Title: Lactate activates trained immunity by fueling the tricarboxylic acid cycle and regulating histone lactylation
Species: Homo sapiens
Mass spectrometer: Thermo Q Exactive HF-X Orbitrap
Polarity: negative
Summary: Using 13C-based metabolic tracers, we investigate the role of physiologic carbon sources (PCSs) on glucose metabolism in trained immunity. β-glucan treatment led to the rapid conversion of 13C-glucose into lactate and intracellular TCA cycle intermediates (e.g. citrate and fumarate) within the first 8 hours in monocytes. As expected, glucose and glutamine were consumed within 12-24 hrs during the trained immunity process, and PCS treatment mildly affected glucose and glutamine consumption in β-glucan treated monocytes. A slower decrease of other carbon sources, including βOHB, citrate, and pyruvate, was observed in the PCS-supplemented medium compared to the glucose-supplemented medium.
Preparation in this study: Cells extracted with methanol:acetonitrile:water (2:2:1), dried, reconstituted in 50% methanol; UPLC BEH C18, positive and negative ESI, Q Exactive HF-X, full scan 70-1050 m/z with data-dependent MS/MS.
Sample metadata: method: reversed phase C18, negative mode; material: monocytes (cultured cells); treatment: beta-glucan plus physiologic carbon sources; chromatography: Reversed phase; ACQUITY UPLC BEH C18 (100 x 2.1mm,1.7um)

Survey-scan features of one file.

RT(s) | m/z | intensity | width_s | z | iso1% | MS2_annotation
623 | 367.244 | 2.3e6 | 4 | 1 | 15 |
623 | 881.522 | 9.2e5 | 5 | 1 | 50 | PI 38:6, C47H79O13P [M-H]-
623 | 110.976 | 9.2e5 | 4 | - | - |
623 | 751.532 | 8.1e5 | 4 | 1 | 44 | C43H76O8P-
623 | 699.499 | 7.7e5 | 3 | 1 | 38 | C39H73O8P [M-H]-
623 | 70.313 | 5.2e5 | 4 | - | - |
623 | 327.254 | 4.7e5 | 4 | 1 | 20 |
623 | 83.060 | 4.5e5 | 4 | - | - |
623 | 613.525 | 3.0e5 | 4 | 1 | 43 |
623 | 96.960 | 2.8e5 | 2 | - | - |
625 | 331.264 | 1.1e7 | 4 | 1 | 24 |
625 | 112.986 | 3.4e5 | 15 | - | - |
625 | 480.309 | 4.3e6 | 4 | 1 | 24 |
625 | 112.052 | 5.3e5 | 4 | - | - |
625 | 89.024 | 5.0e5 | 15 | - | - |
625 | 582.510 | 2.5e5 | 9 | 1 | 38 |
628 | 568.363 | 2.5e6 | 4 | 1 | 27 | LPC 18:0, C26H54NO7P [M+HCOO]-
631 | 762.512 | 1.6e6 | 13 | 1 | 44 | PE 38:6, C43H74NO8P [M-H]-
632 | 307.264 | 9.3e5 | 4 | 1 | 19 |
636 | 850.565 | 3.0e6 | 13 | 1 | 50 | PC 38:6, C46H80NO8P [M+HCOO]-
636 | 279.233 | 5.3e5 | 32 | - | - |
639 | 464.314 | 4.9e5 | 3 | 1 | 25 | C23H47NO6P-
639 | 834.532 | 3.9e5 | 10 | 1 | 49 | PS 40:6, C46H78NO10P [M-H]-
640 | 112.986 | 2.6e5 | 4 | - | - |
646 | 769.507 | 2.2e6 | 11 | 1 | 43 | PG 36:4, C42H75O10P [M-H]-
646 | 112.052 | 3.6e5 | 12 | - | - |
647 | 333.280 | 3.3e5 | 3 | 1 | 23 |
650 | 885.554 | 1.9e6 | 12 | 1 | 50 | PI 38:4, C47H83O13P [M-H]-
651 | 403.306 | 3.4e5 | 4 | 1 | 21 |
651 | 110.976 | 2.6e5 | 3 | - | - |
651 | 393.278 | 2.5e5 | 3 | 1 | 21 |
652 | 283.264 | 3.9e6 | 4 | 1 | 19 |
655 | 804.579 | 5.9e5 | 17 | 1 | 43 |
655 | 89.024 | 3.9e5 | 6 | - | - |
655 | 112.052 | 3.7e5 | 12 | - | - |
656 | 89.024 | 3.5e5 | 4 | - | - |
658 | 309.280 | 1.5e6 | 4 | 1 | 23 |
661 | 89.024 | 3.8e5 | 4 | - | - |
662 | 788.527 | 9.0e5 | 12 | 1 | 50 | PE 40:7, C45H76NO8P [M-H]-
662 | 112.052 | 3.7e5 | 3 | - | - |
663 | 826.563 | 1.2e6 | 13 | 1 | 46 |
666 | 881.522 | 4.1e5 | 7 | 1 | 51 | PI 38:6, C47H79O13P [M-H]-
667 | 89.024 | 3.5e5 | 13 | - | - |
671 | 790.543 | 1.9e6 | 15 | 1 | 45 | PE 40:6, C45H78NO8P [M-H]-
671 | 279.233 | 3.8e5 | 13 | - | - |
676 | 89.024 | 3.2e5 | 5 | - | - |
679 | 878.596 | 1.8e6 | 15 | 1 | 52 | PC 40:6, C48H84NO8P [M+HCOO]-
679 | 857.523 | 1.3e6 | 10 | 1 | 50 |
680 | 793.506 | 4.7e5 | 13 | 1 | 46 | PG 38:6, C44H75O10P [M-H]-
683 | 802.564 | 6.2e5 | 11 | 1 | 45 |
683 | 112.052 | 3.9e5 | 15 | - | - |
687 | 112.986 | 3.5e5 | 5 | - | - |
687 | 795.522 | 2.7e5 | 7 | 1 | 43 |
689 | 580.495 | 9.4e5 | 8 | 1 | 35 | C35H66NO5-
689 | 570.467 | 9.0e5 | 7 | 1 | 33 |
689 | 745.505 | 7.6e5 | 9 | 1 | 41 | PG 34:2, C40H75O10P [M-H]-
689 | 907.537 | 3.8e5 | 8 | 1 | 54 | PI 40:7, C49H81O13P [M-H]-
690 | 771.501 | 6.7e6 | 7 | 1 | 48 |
690 | 85.724 | 2.9e5 | 6 | - | - |
690 | 773.538 | 1.7e6 | 8 | 1 | 43 |
691 | 112.986 | 4.7e5 | 16 | - | - |
691 | 833.521 | 3.4e6 | 6 | 1 | 28 | PI 34:2, C43H79O13P [M-H]-
691 | 760.497 | 1.9e6 | 7 | 1 | 45 | PE 38:7, C43H72NO8P [M-H]-
691 | 764.528 | 1.0e6 | 8 | 1 | 45 | PE 38:5, C43H76NO8P [M-H]-
692 | 834.509 | 8.2e5 | 7 | 1 | 68 |
692 | 819.521 | 3.2e5 | 11 | 1 | 48 | PG 40:7, C46H77O10P [M-H]-
692 | 110.976 | 3.0e5 | 10 | - | - |
692 | 918.553 | 2.6e5 | 7 | 1 | 60 |
693 | 890.559 | 1.2e6 | 13 | 1 | 51 |
693 | 790.507 | 3.3e5 | 6 | 1 | 49 |
693 | 922.563 | 2.6e5 | 9 | 1 | 55 | PC 44:12, C52H80NO8P [M+HCOO]-
694 | 769.507 | 3.7e6 | 6 | 1 | 45 | PG 36:4, C42H75O10P [M-H]-
695 | 112.052 | 3.4e5 | 5 | - | - |
698 | 883.538 | 2.2e6 | 9 | 1 | 51 | PI 38:5, C47H81O13P [M-H]-
699 | 112.052 | 3.9e5 | 9 | - | - |
699 | 279.233 | 2.9e5 | 77 | - | - |
700 | 885.544 | 3.2e5 | 9 | 1 | 21 |
700 | 852.581 | 2.8e5 | 14 | - | - | PC 38:5, C46H82NO8P [M+HCOO]-
701 | 89.024 | 3.4e5 | 13 | - | - |
705 | 766.543 | 3.8e5 | 25 | 1 | 43 |
707 | 89.024 | 3.3e5 | 6 | - | - |
707 | 745.505 | 3.2e6 | 10 | - | - | PG 34:2, C40H75O10P [M-H]-
712 | 89.024 | 3.4e5 | 8 | - | - |
714 | 859.539 | 6.3e5 | 9 | 1 | 48 | PI 36:3, C45H81O13P [M-H]-
717 | 854.597 | 9.7e5 | 16 | 1 | 50 | PC 38:4, C46H84NO8P [M+HCOO]-
718 | 746.512 | 1.8e6 | 20 | 1 | 45 |
718 | 89.024 | 3.3e5 | 6 | - | - |
721 | 112.986 | 2.7e5 | 28 | - | - | C2F3O2-
722 | 834.568 | 4.0e5 | 12 | 1 | 51 |
722 | 723.500 | 2.6e5 | 8 | 1 | 46 | C41H72O8P-
726 | 112.052 | 3.8e5 | 4 | - | - |
726 | 89.024 | 3.6e5 | 3 | - | - |
727 | 771.522 | 8.2e5 | 12 | 1 | 45 |
730 | 786.512 | 3.6e6 | 11 | 1 | 48 | PE 40:8, C45H74NO8P [M-H]-
732 | 89.024 | 3.0e5 | 3 | - | - |
735 | 874.564 | 4.9e6 | 12 | 1 | 55 |
741 | 89.024 | 3.6e5 | 4 | - | - |
741 | 112.052 | 5.2e5 | 11 | - | - |
741 | 836.550 | 2.5e5 | 10 | 1 | 47 | PC 37:6, C45H78NO8P [M+HCOO]-
742 | 112.986 | 3.1e5 | 11 | - | - |
745 | 89.024 | 3.7e5 | 5 | - | - |
746 | 830.594 | 3.0e5 | 15 | - | - | PC 36:2, C44H84NO8P [M+HCOO]-
752 | 762.512 | 7.5e5 | 10 | 1 | 44 | PE 38:6, C43H74NO8P [M-H]-
754 | 850.565 | 2.2e6 | 11 | 1 | 50 | PC 38:6, C46H80NO8P [M+HCOO]-
754 | 772.533 | 7.2e5 | 12 | 1 | 48 | C45H76NO7P [M-H]-
755 | 112.986 | 2.7e5 | 5 | - | - | C2F3O2-
759 | 112.986 | 2.7e5 | 4 | - | - | C2F3O2-
761 | 89.024 | 3.2e5 | 3 | - | - |
762 | 112.986 | 2.7e5 | 6 | - | - |
762 | 112.052 | 4.0e5 | 12 | - | - |
762 | 89.024 | 3.5e5 | 9 | - | - |
763 | 747.499 | 5.1e6 | 10 | 1 | 47 | C43H72O8P-
770 | 826.563 | 1.2e6 | 4 | 1 | 46 |
770 | 747.568 | 6.8e5 | 4 | 1 | 41 |
771 | 894.554 | 3.2e5 | 4 | 1 | 55 |
771 | 96.960 | 4.5e5 | 2 | - | - |
773 | 96.960 | 6.1e5 | 3 | - | - |
773 | 89.024 | 3.7e5 | 5 | - | - |
773 | 112.986 | 4.0e5 | 9 | - | - |
775 | 240.871 | 3.4e5 | 2 | - | - |
775 | 112.986 | 3.8e5 | 8 | - | - |
778 | 240.871 | 5.3e5 | 23 | 1 | 1 |
778 | 238.870 | 3.6e5 | 5 | - | - |
779 | 234.872 | 3.1e5 | 25 | - | - |
779 | 237.871 | 3.5e5 | 23 | - | - |
782 | 96.960 | 2.7e5 | 3 | - | - |
784 | 89.024 | 3.3e5 | 2 | - | - |
784 | 96.960 | 2.6e5 | 3 | - | - |
786 | 89.024 | 3.5e5 | 2 | - | - |
794 | 172.958 | 4.8e5 | 12 | - | - |
797 | 89.024 | 3.5e5 | 4 | - | - |
800 | 89.024 | 3.4e5 | 2 | - | - |
801 | 89.024 | 3.6e5 | 2 | - | - |
802 | 172.958 | 6.2e5 | 49 | - | - |
805 | 89.024 | 3.8e5 | 4 | - | - |
807 | 89.024 | 3.6e5 | 2 | - | - |
810 | 89.024 | 3.7e5 | 4 | - | - |
812 | 89.024 | 3.4e5 | 2 | - | - |
818 | 89.024 | 3.8e5 | 6 | - | - |
820 | 89.024 | 3.7e5 | 5 | - | - |
828 | 89.024 | 3.6e5 | 2 | - | - |
832 | 89.024 | 3.5e5 | 4 | - | - |
840 | 89.024 | 3.8e5 | 6 | - | - |
843 | 89.024 | 3.3e5 | 3 | - | - |
846 | 89.024 | 3.1e5 | 2 | - | - |
848 | 89.024 | 3.7e5 | 4 | - | - |
849 | 89.024 | 3.4e5 | 3 | - | - |
849 | 172.958 | 4.9e5 | 25 | - | - |
850 | 89.024 | 4.2e5 | 3 | - | - |
852 | 89.024 | 3.2e5 | 2 | - | - |
854 | 89.024 | 3.6e5 | 1 | - | - |
864 | 89.024 | 3.8e5 | 5 | - | - |
867 | 89.024 | 3.1e5 | 1 | - | - |
868 | 89.024 | 3.4e5 | 3 | - | - |
872 | 89.024 | 3.1e5 | 4 | - | - |
877 | 89.024 | 3.5e5 | 2 | - | - |
877 | 172.958 | 4.4e5 | 9 | - | - |
879 | 172.958 | 4.4e5 | 2 | - | - |
882 | 89.024 | 4.5e5 | 7 | - | - |
886 | 172.958 | 4.2e5 | 10 | - | - |
891 | 89.024 | 3.8e5 | 6 | - | - |
894 | 89.024 | 3.2e5 | 2 | - | - |
